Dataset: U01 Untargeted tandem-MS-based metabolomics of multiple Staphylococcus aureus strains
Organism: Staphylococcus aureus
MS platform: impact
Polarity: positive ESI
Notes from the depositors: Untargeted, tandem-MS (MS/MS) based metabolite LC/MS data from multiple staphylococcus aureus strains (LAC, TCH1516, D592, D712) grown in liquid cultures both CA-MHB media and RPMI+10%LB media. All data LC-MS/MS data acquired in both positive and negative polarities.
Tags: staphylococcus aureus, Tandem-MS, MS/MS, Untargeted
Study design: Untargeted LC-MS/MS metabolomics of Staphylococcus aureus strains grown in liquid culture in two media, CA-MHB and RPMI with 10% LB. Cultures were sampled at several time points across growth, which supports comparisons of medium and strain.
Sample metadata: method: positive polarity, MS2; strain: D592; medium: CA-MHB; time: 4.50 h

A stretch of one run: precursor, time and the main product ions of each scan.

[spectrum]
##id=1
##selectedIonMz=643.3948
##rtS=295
#M/Z, Height
635.392, 9
634.391, 17
606.394, 4
553.331, 4
535.322, 4
521.311, 10
439.276, 5
438.267, 16
422.237, 7
410.272, 6
387.236, 6
379.195, 6
351.204, 15
326.191, 5
325.184, 30
310.212, 7
268.165, 5
266.116, 8
245.129, 13
244.128, 100
229.153, 32
227.103, 9
226.118, 36
217.133, 11
215.137, 5
213.160, 8
211.141, 8
198.126, 7
197.128, 12
185.162, 8
183.147, 7
169.132, 11
147.074, 24
130.047, 6
120.079, 4
115.083, 4

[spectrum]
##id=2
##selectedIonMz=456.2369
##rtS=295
#M/Z, Height
449.225, 4
440.204, 5
439.195, 19
405.214, 13
400.202, 3
399.204, 6
393.187, 10
384.231, 3
383.230, 9
326.152, 3
325.168, 3
318.177, 4
292.126, 8
286.176, 7
263.150, 3
252.131, 3
247.141, 7
246.131, 4
245.129, 15
236.148, 4
235.144, 30
229.153, 28
229.120, 5
227.105, 4
219.151, 10
218.137, 6
217.135, 21
199.114, 4
195.076, 3
183.143, 3
169.097, 4
155.081, 13
137.079, 6
136.074, 100
120.079, 19
119.049, 5

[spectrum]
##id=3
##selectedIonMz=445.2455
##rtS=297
#M/Z, Height
400.204, 4
399.201, 15
384.228, 4
383.226, 20
371.206, 5
360.189, 2
342.180, 2
337.222, 4
302.148, 7
287.177, 4
286.175, 23
270.145, 2
263.138, 9
261.122, 3
254.150, 4
252.134, 5
246.130, 5
245.127, 33
240.169, 3
236.146, 5
235.143, 29
233.128, 3
230.156, 10
229.153, 75
218.136, 6
217.132, 58
183.148, 5
156.084, 2
155.080, 34
137.076, 8
136.074, 100
127.085, 12
120.078, 7
119.047, 4

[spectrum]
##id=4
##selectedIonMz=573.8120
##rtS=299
#M/Z, Height
566.297, 12
555.328, 23
486.270, 19
475.746, 10
475.243, 30
474.746, 55
473.295, 15
472.291, 34
456.267, 23
455.265, 74
427.270, 28
426.719, 10
426.219, 24
425.212, 13
358.213, 20
345.186, 13
344.181, 56
343.181, 12
342.182, 64
326.172, 12
247.130, 10
246.131, 12
245.128, 57
229.153, 10
229.117, 27
227.103, 61
217.133, 51
200.111, 10
199.144, 32
199.108, 62
195.113, 26
171.148, 100
167.117, 9
126.053, 13
120.078, 33
118.085, 15

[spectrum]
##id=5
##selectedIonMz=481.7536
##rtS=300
#M/Z, Height
473.240, 3
472.233, 6
471.228, 14
445.256, 3
443.246, 4
374.167, 5
342.185, 5
327.175, 9
326.173, 29
316.170, 4
308.146, 3
298.176, 8
278.154, 3
268.165, 8
246.131, 9
245.130, 45
229.157, 7
228.104, 7
227.103, 76
224.116, 5
223.110, 13
218.140, 8
217.135, 34
213.121, 4
201.121, 3
200.110, 3
199.106, 27
183.151, 3
183.112, 3
171.112, 4
169.098, 9
143.117, 9
121.083, 10
120.080, 100
110.068, 4
103.053, 5

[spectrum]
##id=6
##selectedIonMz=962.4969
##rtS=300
#M/Z, Height
962.506, 81
887.468, 9
863.438, 4
794.396, 8
793.398, 38
792.395, 77
741.400, 10
740.398, 26
717.364, 9
641.338, 11
571.298, 8
570.292, 26
550.277, 5
549.278, 28
548.274, 100
542.304, 6
496.278, 5
474.242, 6
473.242, 18
472.230, 6
471.225, 24
445.244, 5
415.235, 6
387.242, 7
327.174, 10
326.172, 57
322.177, 10
298.175, 6
268.166, 17
247.146, 4
245.129, 22
244.131, 4
228.106, 4
227.104, 39
217.135, 19
199.109, 7

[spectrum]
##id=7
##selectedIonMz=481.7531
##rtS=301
#M/Z, Height
471.226, 12
445.238, 6
443.226, 5
415.231, 5
374.172, 7
327.182, 5
326.173, 22
298.171, 7
268.166, 13
251.151, 5
248.105, 5
246.134, 7
245.128, 35
244.126, 8
229.157, 8
228.108, 7
227.102, 66
223.107, 28
218.136, 7
217.133, 46
213.122, 15
200.113, 5
199.106, 23
183.150, 5
171.112, 5
169.095, 7
155.088, 5
143.114, 7
141.100, 5
140.143, 11
129.099, 6
121.083, 7
120.080, 100
116.068, 7
110.069, 9
103.053, 5

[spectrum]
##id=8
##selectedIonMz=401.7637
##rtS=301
#M/Z, Height
377.204, 4
376.199, 23
365.237, 8
364.233, 44
363.185, 3
362.187, 8
346.218, 5
331.174, 3
324.230, 3
318.223, 4
280.147, 5
279.147, 8
261.136, 15
252.151, 14
251.149, 100
249.098, 13
235.143, 6
234.125, 36
233.140, 15
229.155, 51
224.159, 5
223.157, 32
221.143, 4
221.102, 14
211.142, 9
190.140, 3
183.149, 17
178.134, 15
167.070, 3
166.061, 37
136.073, 3
120.078, 3
117.074, 3
116.069, 7
110.070, 31
86.096, 4

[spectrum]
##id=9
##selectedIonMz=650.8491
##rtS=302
#M/Z, Height
610.335, 5
609.340, 10
594.323, 9
581.340, 5
484.290, 5
399.203, 8
366.219, 7
365.217, 26
338.228, 9
337.224, 40
301.199, 6
300.192, 29
269.162, 5
261.129, 6
252.135, 17
246.128, 4
245.124, 25
244.127, 16
240.169, 5
233.128, 5
231.117, 16
230.112, 100
229.154, 20
227.102, 5
218.135, 5
217.133, 17
215.138, 5
213.086, 21
211.142, 10
201.122, 55
183.148, 23
173.126, 29
155.080, 17
136.071, 8
133.059, 5
120.079, 6

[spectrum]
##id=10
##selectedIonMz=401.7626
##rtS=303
#M/Z, Height
377.206, 4
376.200, 24
365.235, 8
364.235, 38
362.181, 7
346.214, 9
324.225, 3
318.227, 4
291.168, 3
279.143, 14
261.131, 14
255.208, 3
252.153, 7
251.150, 100
249.095, 25
235.120, 7
234.126, 24
233.138, 25
229.155, 31
228.112, 4
224.161, 9
223.154, 39
221.102, 16
211.142, 13
184.149, 3
183.148, 19
179.139, 3
178.130, 9
166.060, 34
148.049, 4
136.074, 3
136.059, 4
122.070, 3
119.046, 7
116.069, 7
110.069, 38

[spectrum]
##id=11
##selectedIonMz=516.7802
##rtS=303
#M/Z, Height
489.286, 12
462.286, 11
461.285, 40
457.718, 15
433.298, 22
392.229, 50
349.207, 24
348.202, 100
344.129, 22
326.210, 12
326.172, 12
320.209, 13
279.147, 52
262.137, 12
261.135, 23
251.150, 43
247.110, 12
247.074, 24
245.119, 21
233.140, 20
230.154, 14
229.153, 28
227.103, 24
224.157, 13
223.156, 35
219.080, 96
217.133, 26
211.144, 37
183.149, 37
171.146, 11
171.075, 100
143.116, 13
121.082, 14
120.079, 30
116.069, 88
110.071, 76

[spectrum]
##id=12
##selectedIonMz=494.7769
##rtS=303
#M/Z, Height
468.266, 7
409.183, 7
400.204, 12
399.202, 19
384.233, 8
383.226, 27
365.219, 15
360.184, 10
344.192, 8
337.225, 25
302.150, 10
286.177, 20
261.122, 9
252.130, 13
251.148, 10
246.127, 9
245.127, 38
240.170, 8
235.141, 9
233.130, 15
230.159, 18
229.152, 100
223.146, 7
218.136, 10
217.133, 60
211.140, 11
199.141, 31
183.147, 19
173.130, 6
171.146, 32
167.084, 10
155.079, 45
136.073, 62
127.084, 20
120.080, 14
110.070, 9

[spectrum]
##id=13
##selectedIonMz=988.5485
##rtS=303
#M/Z, Height
988.550, 33
986.537, 17
985.502, 5
791.412, 7
790.412, 19
760.400, 5
725.402, 4
724.393, 5
629.352, 4
628.351, 17
627.347, 50
609.336, 7
606.324, 10
578.333, 4
530.303, 7
481.287, 8
480.280, 20
459.262, 5
408.190, 5
399.203, 4
384.232, 16
383.230, 100
365.217, 15
362.206, 9
344.190, 6
337.224, 11
286.174, 8
246.131, 4
245.125, 11
229.153, 31
217.133, 9
211.145, 4
199.142, 7
183.146, 6
155.080, 4
136.075, 6

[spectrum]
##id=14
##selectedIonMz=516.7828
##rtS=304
#M/Z, Height
489.274, 19
473.295, 14
461.285, 34
393.229, 15
392.224, 37
374.217, 14
348.203, 55
344.125, 20
342.185, 15
279.142, 34
261.142, 17
251.145, 44
247.114, 44
247.077, 27
245.121, 59
233.137, 16
230.119, 24
229.152, 29
227.104, 20
223.155, 35
219.077, 82
217.132, 34
212.144, 17
211.144, 37
195.114, 16
184.152, 15
183.149, 41
172.073, 15
171.147, 17
171.075, 88
169.132, 13
153.070, 13
143.119, 17
120.077, 37
116.068, 100
110.070, 83

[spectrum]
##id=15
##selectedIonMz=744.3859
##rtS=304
#M/Z, Height
742.467, 20
640.384, 24
614.851, 17
614.339, 13
553.344, 16
546.276, 13
443.277, 12
394.242, 11
365.214, 11
345.184, 18
344.184, 100
326.206, 12
326.170, 21
312.187, 12
284.115, 12
261.089, 14
245.125, 47
244.132, 23
233.099, 32
230.114, 31
229.154, 47
228.103, 19
227.103, 65
226.153, 19
226.124, 14
217.134, 52
217.083, 17
215.136, 23
212.100, 22
211.145, 28
199.108, 39
185.094, 26
183.148, 45
167.079, 19
155.080, 23
129.103, 11

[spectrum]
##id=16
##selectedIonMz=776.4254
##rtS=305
#M/Z, Height
774.421, 4
726.419, 7
725.419, 19
708.407, 7
707.413, 10
682.391, 4
626.351, 8
584.328, 11
583.326, 31
555.329, 6
530.299, 5
496.310, 6
486.273, 4
473.299, 4
472.287, 6
455.264, 11
430.233, 4
428.212, 8
427.265, 5
397.248, 4
395.269, 8
355.165, 8
342.180, 10
331.163, 12
296.199, 14
246.118, 11
245.114, 100
244.132, 6
230.113, 24
229.156, 8
217.128, 5
215.140, 7
213.084, 4
197.125, 11
183.150, 6
169.135, 7

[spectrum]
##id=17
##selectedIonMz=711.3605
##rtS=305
#M/Z, Height
698.394, 21
694.292, 14
674.348, 15
673.337, 22
581.275, 12
527.270, 12
526.269, 13
440.191, 24
429.217, 29
428.217, 71
337.156, 12
331.164, 27
325.186, 11
323.171, 17
309.160, 37
293.126, 25
278.151, 12
277.128, 12
246.111, 11
245.112, 100
244.130, 23
235.142, 11
234.109, 14
233.128, 12
230.115, 27
229.156, 40
227.099, 14
226.121, 19
215.139, 16
213.089, 13
212.138, 11
211.146, 28
199.115, 10
195.112, 13
183.147, 12
120.080, 19

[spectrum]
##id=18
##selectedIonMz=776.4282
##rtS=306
#M/Z, Height
726.415, 6
725.419, 21
708.409, 6
707.409, 12
626.351, 9
608.337, 5
584.326, 11
583.325, 30
555.334, 5
530.298, 4
527.284, 4
496.314, 5
486.274, 3
472.292, 6
456.271, 4
455.267, 12
430.230, 4
428.215, 6
427.270, 4
397.244, 7
395.265, 7
355.164, 8
342.183, 9
331.162, 10
298.178, 5
297.197, 3
296.199, 17
246.118, 12
245.114, 100
230.115, 22
217.134, 4
215.139, 4
209.092, 4
197.129, 11
169.134, 6
120.081, 3

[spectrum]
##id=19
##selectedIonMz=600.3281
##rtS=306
#M/Z, Height
584.333, 16
583.324, 43
455.262, 26
399.200, 15
365.218, 58
360.189, 13
344.180, 30
343.185, 12
342.182, 27
338.224, 26
337.223, 75
330.181, 22
329.181, 100
312.156, 27
266.149, 20
263.138, 22
252.134, 25
245.127, 45
240.166, 13
235.144, 32
232.130, 27
230.116, 14
229.115, 17
227.102, 23
217.131, 54
213.086, 19
212.102, 64
199.106, 23
197.126, 13
195.113, 13
184.110, 17
183.148, 47
171.112, 25
155.081, 29
143.117, 31
136.073, 47

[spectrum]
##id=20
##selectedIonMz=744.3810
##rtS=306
#M/Z, Height
742.438, 33
741.423, 18
640.382, 33
553.328, 19
546.266, 36
534.214, 19
443.292, 20
365.218, 23
345.187, 21
344.179, 69
342.236, 32
340.193, 14
328.221, 15
311.180, 21
302.146, 18
301.192, 20
245.122, 48
244.128, 48
230.157, 20
230.112, 34
229.155, 100
227.102, 29
226.154, 35
217.131, 60
215.136, 45
213.113, 19
212.102, 46
211.143, 52
200.139, 16
199.108, 35
197.130, 17
185.096, 18
183.148, 66
167.081, 23
120.076, 15
101.072, 14

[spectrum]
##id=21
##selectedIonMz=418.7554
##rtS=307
#M/Z, Height
348.196, 6
347.219, 5
335.189, 4
325.231, 5
324.222, 13
319.213, 5
309.109, 5
308.198, 8
292.094, 5
285.132, 9
279.146, 9
253.154, 6
252.149, 9
251.150, 96
235.116, 6
229.159, 7
224.153, 8
223.153, 100
217.100, 6
212.145, 5
212.117, 6
211.144, 31
207.126, 7
206.127, 8
197.126, 8
187.961, 5
183.148, 30
179.131, 5
178.131, 26
178.055, 5
166.063, 6
138.063, 8
128.106, 6
120.079, 24
110.068, 74
86.097, 11

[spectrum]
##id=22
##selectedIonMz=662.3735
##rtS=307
#M/Z, Height
593.367, 4
584.327, 6
583.323, 21
556.327, 3
555.331, 3
497.315, 6
496.314, 22
472.294, 5
468.316, 4
456.269, 4
455.266, 14
427.268, 5
398.247, 5
397.244, 22
395.267, 3
369.247, 3
358.211, 3
355.163, 5
345.715, 3
342.181, 11
298.176, 14
297.188, 5
296.197, 7
246.116, 12
245.113, 100
242.150, 3
229.154, 5
227.104, 3
217.131, 4
209.092, 4
199.107, 7
197.128, 6
181.096, 4
169.133, 4
148.059, 4
120.079, 3

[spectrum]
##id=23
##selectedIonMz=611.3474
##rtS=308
#M/Z, Height
584.328, 7
583.325, 25
555.329, 5
492.316, 6
472.291, 8
456.269, 5
455.264, 14
427.271, 8
395.265, 16
393.250, 4
367.273, 3
358.212, 4
355.162, 5
344.181, 3
343.183, 4
342.182, 20
297.201, 4
296.197, 28
295.187, 4
246.116, 12
245.113, 100
242.150, 4
227.101, 3
217.132, 10
212.101, 4
209.092, 5
201.122, 8
198.131, 5
197.128, 29
195.112, 6
181.097, 4
173.126, 5
169.133, 15
148.060, 4
126.054, 3
120.079, 6

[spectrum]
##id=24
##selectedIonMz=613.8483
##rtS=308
#M/Z, Height
584.328, 9
583.324, 23
555.333, 5
492.317, 9
486.270, 5
472.291, 7
456.269, 5
455.266, 16
427.271, 8
396.270, 4
395.266, 15
393.250, 4
367.270, 5
358.214, 3
355.161, 7
343.186, 4
342.182, 18
297.200, 7
296.197, 31
295.189, 3
294.181, 4
246.117, 13
245.114, 100
227.103, 4
217.134, 10
212.102, 5
209.093, 5
201.123, 8
197.127, 34
195.112, 6
183.149, 3
181.099, 3
169.132, 16
120.078, 5
101.069, 3
86.096, 3

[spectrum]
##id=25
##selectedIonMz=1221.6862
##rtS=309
#M/Z, Height
1221.687, 100
1027.554, 2
1026.561, 3
1025.567, 5
979.581, 3
978.589, 11
977.583, 14
927.501, 3
926.494, 5
851.525, 2
850.534, 5
849.522, 9
829.436, 8
828.430, 27
827.431, 64
782.452, 3
781.459, 4
779.458, 4
737.441, 2
736.435, 2
682.390, 4
584.323, 5
583.326, 19
493.322, 2
492.313, 5
455.264, 8
427.274, 2
396.267, 2
395.264, 8
393.253, 3
342.182, 4
296.196, 6
230.112, 2
229.156, 2
197.128, 3
169.134, 2

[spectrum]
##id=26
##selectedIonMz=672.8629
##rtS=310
#M/Z, Height
583.320, 21
497.317, 13
496.314, 21
455.264, 18
397.246, 27
344.176, 12
342.182, 18
337.223, 14
325.186, 8
298.178, 22
296.197, 20
280.167, 8
246.119, 10
245.114, 100
244.131, 9
235.141, 9
230.114, 17
229.155, 44
227.110, 9
217.134, 17
215.140, 10
213.085, 9
211.145, 16
209.090, 11
200.147, 9
199.145, 9
199.106, 18
197.128, 15
195.111, 8
183.149, 23
171.111, 12
169.133, 9
155.080, 14
147.076, 8
136.075, 9
120.080, 10

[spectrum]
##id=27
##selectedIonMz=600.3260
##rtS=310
#M/Z, Height
512.285, 36
441.245, 16
365.217, 39
360.197, 15
344.183, 34
342.184, 30
338.229, 22
338.132, 18
337.224, 41
330.171, 17
329.182, 81
326.208, 17
325.185, 21
312.154, 17
266.149, 15
263.140, 60
252.135, 34
246.119, 28
245.113, 100
240.172, 19
235.145, 15
229.154, 50
227.102, 34
217.134, 54
215.101, 16
213.088, 20
212.103, 39
211.143, 27
199.179, 22
184.105, 15
183.148, 48
169.133, 34
155.082, 41
136.075, 60
120.079, 30
86.094, 19

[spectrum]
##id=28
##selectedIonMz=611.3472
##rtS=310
#M/Z, Height
584.319, 7
583.321, 29
492.316, 7
486.269, 7
472.296, 7
461.292, 5
455.264, 18
427.268, 11
395.270, 12
393.246, 6
358.216, 6
355.165, 7
342.180, 25
337.227, 5
296.196, 27
251.150, 6
246.119, 11
245.113, 100
230.113, 6
227.104, 5
217.132, 15
215.137, 5
212.102, 11
211.143, 9
209.090, 8
201.122, 9
197.127, 29
195.109, 7
183.146, 7
171.151, 7
169.132, 15
167.080, 7
148.060, 7
136.073, 5
120.079, 9
116.070, 9

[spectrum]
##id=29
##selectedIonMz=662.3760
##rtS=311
#M/Z, Height
583.323, 21
559.294, 9
556.350, 10
555.838, 12
496.316, 10
476.258, 29
472.287, 12
455.273, 11
407.198, 14
363.171, 16
344.179, 9
342.179, 17
312.161, 8
310.210, 11
298.178, 12
251.151, 14
246.119, 13
245.115, 71
244.127, 31
243.135, 12
230.157, 11
230.115, 10
229.153, 100
227.102, 18
226.117, 16
223.154, 10
217.136, 10
213.157, 19
211.144, 22
199.104, 11
197.128, 20
185.164, 33
183.147, 14
169.132, 31
155.079, 9
110.070, 10

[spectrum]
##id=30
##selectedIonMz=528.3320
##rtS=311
#M/Z, Height
505.306, 11
504.289, 21
476.301, 20
473.198, 15
461.292, 22
455.272, 9
391.211, 13
342.194, 10
326.169, 11
324.225, 10
284.125, 11
268.172, 9
263.144, 9
252.158, 16
251.146, 44
245.120, 29
240.175, 8
235.140, 11
233.135, 9
230.153, 9
229.157, 100
227.098, 15
223.156, 46
217.140, 14
215.138, 41
212.142, 10
211.144, 38
197.166, 15
183.148, 30
178.132, 25
169.133, 12
155.081, 27
136.071, 19
127.083, 16
120.080, 27
110.069, 32

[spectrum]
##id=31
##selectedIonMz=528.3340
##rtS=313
#M/Z, Height
504.292, 29
477.304, 9
476.295, 22
461.279, 16
456.264, 8
455.264, 8
427.274, 11
367.225, 7
363.210, 16
342.176, 20
334.187, 15
279.143, 8
272.161, 13
268.164, 12
251.148, 27
245.111, 24
235.150, 9
230.154, 16
229.153, 100
226.152, 10
223.154, 21
218.132, 12
217.132, 10
215.137, 34
211.141, 18
197.166, 13
183.149, 22
169.132, 12
169.096, 10
167.118, 12
155.080, 25
143.119, 9
136.071, 18
127.085, 8
120.077, 11
110.067, 17

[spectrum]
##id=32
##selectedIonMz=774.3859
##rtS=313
#M/Z, Height
774.396, 8
474.281, 4
473.275, 5
444.228, 2
430.217, 5
429.215, 20
428.215, 100
376.225, 2
348.182, 3
347.180, 17
344.175, 3
332.169, 3
331.162, 15
323.174, 7
320.190, 3
319.184, 12
245.124, 5
244.130, 5
234.109, 4
230.111, 2
229.155, 8
226.119, 4
217.135, 2
217.083, 3
216.098, 3
215.140, 3
200.112, 2
195.112, 3
183.146, 3
172.114, 10

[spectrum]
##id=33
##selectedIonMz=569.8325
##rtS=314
#M/Z, Height
555.326, 13
486.267, 17
473.290, 11
472.293, 21
456.273, 10
455.266, 46
427.269, 17
359.206, 9
358.204, 25
355.163, 9
343.187, 8
342.182, 45
340.182, 8
314.184, 11
246.123, 10
245.115, 100
244.129, 20
243.132, 12
229.154, 16
227.102, 26
217.134, 27
213.158, 24
211.144, 11
209.093, 9
199.144, 8
199.107, 31
197.129, 8
195.111, 11
185.165, 35
183.149, 12
181.096, 12
171.146, 17
169.133, 7
167.120, 10
126.056, 10
120.079, 21

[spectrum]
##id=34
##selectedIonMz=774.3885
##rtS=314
#M/Z, Height
774.388, 11
474.281, 7
473.276, 9
430.220, 3
429.217, 20
428.216, 100
410.202, 4
376.231, 2
365.220, 4
360.183, 2
348.185, 3
347.180, 12
341.177, 3
337.231, 4
332.167, 3
331.160, 15
326.207, 3
323.172, 5
319.185, 10
245.127, 7
244.131, 6
234.106, 4
230.112, 7
229.155, 12
227.109, 2
226.119, 4
217.136, 3
216.097, 2
215.140, 5
211.139, 3
200.141, 2
200.111, 3
195.113, 5
183.148, 4
172.114, 9
147.077, 3

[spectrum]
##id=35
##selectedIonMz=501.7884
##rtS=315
#M/Z, Height
473.277, 4
408.193, 8
399.202, 13
390.187, 6
388.190, 4
384.232, 6
383.230, 30
376.226, 6
371.206, 4
302.150, 5
287.181, 5
286.176, 23
268.164, 4
261.123, 12
252.136, 4
245.128, 35
240.171, 7
233.131, 13
230.158, 17
229.155, 100
223.154, 7
218.136, 6
217.133, 45
214.163, 5
213.161, 20
211.143, 9
186.169, 5
185.164, 46
183.151, 12
156.086, 5
155.080, 26
136.075, 35
127.086, 7
120.079, 14
110.071, 5
86.093, 8

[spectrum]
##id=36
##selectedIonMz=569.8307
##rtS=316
#M/Z, Height
555.325, 12
502.265, 23
486.274, 31
474.266, 18
473.290, 14
472.292, 24
455.274, 33
427.265, 29
389.180, 61
375.241, 12
359.201, 13
358.203, 28
342.181, 72
340.187, 17
246.122, 12
245.123, 73
230.158, 16
229.153, 100
227.101, 29
226.120, 55
217.132, 49
213.156, 19
211.142, 17
209.092, 21
199.108, 34
198.125, 16
197.129, 20
195.109, 14
185.164, 33
183.150, 16
171.146, 15
169.135, 23
136.076, 17
132.099, 13
120.079, 38
115.083, 12

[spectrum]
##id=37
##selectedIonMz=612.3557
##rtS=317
#M/Z, Height
584.327, 25
583.323, 73
555.333, 13
554.332, 7
486.270, 14
472.292, 22
456.268, 14
455.265, 41
454.230, 7
427.269, 20
358.213, 16
345.185, 14
344.182, 77
343.184, 9
342.181, 48
326.171, 11
314.185, 8
298.212, 9
247.129, 11
245.127, 37
229.118, 30
228.105, 9
227.102, 65
217.133, 21
209.091, 7
208.106, 7
200.146, 11
199.144, 100
199.108, 48
197.129, 11
195.112, 13
183.112, 8
172.151, 8
171.148, 83
167.117, 9
120.080, 21

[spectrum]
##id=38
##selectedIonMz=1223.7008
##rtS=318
#M/Z, Height
1223.701, 100
1026.561, 5
1025.566, 10
928.500, 14
927.498, 51
926.496, 100
909.483, 4
882.532, 9
881.528, 33
880.526, 68
829.442, 3
781.465, 6
753.473, 10
752.468, 22
683.397, 3
682.391, 11
639.386, 9
585.335, 6
584.328, 17
583.325, 49
555.331, 4
554.333, 5
486.277, 3
473.241, 3
472.292, 4
472.239, 11
456.269, 5
455.267, 15
454.229, 4
395.265, 5
344.184, 12
343.185, 4
342.181, 12
298.213, 4
296.196, 3
199.146, 6

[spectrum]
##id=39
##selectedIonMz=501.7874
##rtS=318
#M/Z, Height
407.190, 10
399.208, 10
388.209, 10
384.237, 15
380.680, 11
374.194, 9
372.179, 8
371.216, 9
349.197, 8
346.174, 9
336.163, 9
325.187, 9
286.187, 9
282.214, 8
261.126, 10
259.182, 11
245.129, 23
233.127, 15
229.157, 100
218.130, 12
217.135, 39
213.160, 21
212.138, 11
198.164, 8
186.166, 10
185.162, 35
183.150, 13
166.060, 9
155.075, 27
136.078, 24
130.066, 9
127.086, 16
120.082, 8
119.049, 9
110.067, 20
87.096, 10

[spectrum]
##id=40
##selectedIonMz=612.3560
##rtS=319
#M/Z, Height
585.333, 11
584.325, 32
583.321, 69
555.328, 17
486.272, 14
472.288, 18
456.266, 18
455.261, 48
454.232, 10
428.271, 11
427.265, 26
359.212, 10
358.211, 16
345.187, 11
344.180, 90
343.182, 12
342.181, 63
326.173, 12
298.212, 11
263.140, 12
247.128, 10
245.125, 37
229.154, 15
229.119, 39
227.102, 66
217.133, 24
200.146, 11
199.143, 100
199.108, 57
197.129, 14
195.112, 15
183.111, 14
171.148, 81
167.117, 12
126.054, 9
120.079, 26
